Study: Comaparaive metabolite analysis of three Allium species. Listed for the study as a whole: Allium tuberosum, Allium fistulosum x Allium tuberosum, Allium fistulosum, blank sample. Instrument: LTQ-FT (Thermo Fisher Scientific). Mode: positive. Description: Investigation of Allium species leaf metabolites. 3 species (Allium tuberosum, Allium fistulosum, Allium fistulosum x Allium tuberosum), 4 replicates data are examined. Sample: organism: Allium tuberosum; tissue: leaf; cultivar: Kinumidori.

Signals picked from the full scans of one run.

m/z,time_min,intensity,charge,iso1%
480.157,8.45,2.8e4,-,-
810.935,8.50,1.5e4,-,-
195.088,8.53,2.6e4,-,-
379.967,8.53,2.2e4,-,-
554.176,8.53,1.8e4,-,-
209.102,8.58,1.6e4,-,-
178.053,8.64,2.6e4,-,-
287.980,8.70,2.8e4,-,-
253.128,8.75,1.9e4,-,-
234.061,8.78,2.1e4,-,-
538.149,8.81,1.5e4,1,55
210.061,8.84,2.8e4,-,-
230.990,8.90,2.6e4,-,-
376.042,8.90,2.2e4,-,-
249.206,8.93,4.6e4,-,-
198.185,8.96,1.9e4,-,-
540.946,8.98,2.1e4,-,-
195.088,9.01,3.1e4,-,-
235.181,9.15,9.7e4,-,-
235.181,9.24,1.1e5,-,-
224.012,9.27,2.5e4,-,-
540.946,9.27,2.1e4,-,-
195.088,9.27,1.9e4,-,-
610.210,9.27,1.6e4,-,-
235.180,9.29,1.1e5,-,-
195.088,9.32,2.6e4,-,-
810.933,9.32,2.0e4,-,-
810.399,9.41,2.4e4,-,-
380.033,9.49,5.6e4,-,-
376.042,9.52,1.7e4,-,-
182.985,9.55,1.7e4,-,-
294.264,9.58,2.2e4,-,-
540.612,9.60,2.3e4,-,-
391.284,9.66,2.6e4,-,-
235.180,9.72,1.1e5,-,-
811.418,9.72,1.0e5,-,-
315.093,9.72,1.5e4,-,-
324.207,9.75,1.5e4,-,-
266.232,9.78,2.7e4,1,17
609.289,9.86,4.4e4,-,-
